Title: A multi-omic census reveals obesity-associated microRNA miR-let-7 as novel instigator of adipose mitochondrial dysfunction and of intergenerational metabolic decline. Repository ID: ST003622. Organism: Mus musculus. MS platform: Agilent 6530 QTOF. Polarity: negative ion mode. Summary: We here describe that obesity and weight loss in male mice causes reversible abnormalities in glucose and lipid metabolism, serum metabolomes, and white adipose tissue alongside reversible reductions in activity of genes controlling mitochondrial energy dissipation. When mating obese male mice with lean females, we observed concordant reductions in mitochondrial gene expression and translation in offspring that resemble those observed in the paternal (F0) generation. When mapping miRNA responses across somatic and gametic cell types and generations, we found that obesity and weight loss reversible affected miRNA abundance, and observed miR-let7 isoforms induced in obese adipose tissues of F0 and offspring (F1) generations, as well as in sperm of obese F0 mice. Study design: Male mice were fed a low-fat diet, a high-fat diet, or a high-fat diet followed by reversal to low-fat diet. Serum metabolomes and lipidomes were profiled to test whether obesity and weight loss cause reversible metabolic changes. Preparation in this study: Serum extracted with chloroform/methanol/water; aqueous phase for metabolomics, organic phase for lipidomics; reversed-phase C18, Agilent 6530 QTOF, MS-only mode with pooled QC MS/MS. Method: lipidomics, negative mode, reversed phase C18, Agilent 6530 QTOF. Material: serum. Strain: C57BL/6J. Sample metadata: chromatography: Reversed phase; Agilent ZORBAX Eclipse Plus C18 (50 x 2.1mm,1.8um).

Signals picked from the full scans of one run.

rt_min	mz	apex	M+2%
8.23	749.609	3.5e3	-
8.23	988.773	3.4e3	-
8.38	736.678	3.4e3	-
8.47	740.672	3.9e3	22
8.51	684.604	4.3e4	42
8.51	648.627	2.0e4	13
8.52	708.649	1.5e5	14
8.52	711.630	2.0e4	15
8.52	738.660	7.6e3	-
8.53	762.620	1.6e4	-
8.70	724.678	4.1e3	-
8.72	711.661	4.6e3	-
8.73	722.664	7.0e3	-
8.75	723.667	3.6e3	-
8.77	754.690	3.2e3	-
8.97	141.112	2.8e4	-
8.98	738.695	5.3e3	19
9.63	374.991	3.3e3	-
10.08	248.959	1.1e4	-
10.08	792.857	5.8e3	-
10.08	656.884	5.7e3	-
10.08	384.933	4.7e3	-
10.09	980.016	4.8e5	4
10.09	119.035	3.3e5	1
10.09	805.985	5.8e3	-
10.09	1647.990	4.9e3	-
10.09	983.008	4.0e3	-
10.09	233.027	3.3e3	-
10.11	456.994	3.5e3	-
10.19	422.129	3.1e3	-
10.23	538.998	3.8e3	-
10.52	155.000	3.4e3	-
10.66	775.611	3.8e3	35
10.74	283.030	3.8e3	-
10.93	422.129	3.3e3	-
11.00	320.999	3.1e3	-
11.19	305.214	5.8e3	-
11.20	374.992	3.1e3	-
11.26	265.146	5.2e3	-
11.27	279.231	3.2e3	-
11.29	309.173	3.5e3	-
11.43	155.000	3.3e3	-
11.63	283.032	3.3e3	-
11.94	283.031	3.4e3	-
11.94	288.013	3.2e3	-
12.25	288.010	3.2e3	-
12.32	155.001	3.1e3	-
12.42	305.214	4.5e3	-
12.66	288.010	3.9e3	-
12.88	288.012	4.0e3	-
13.33	390.001	3.3e3	-
13.45	364.977	3.7e3	-
13.68	288.010	5.8e3	-
14.10	283.033	3.1e3	-
14.24	447.018	3.7e3	-
14.37	528.981	3.2e3	-
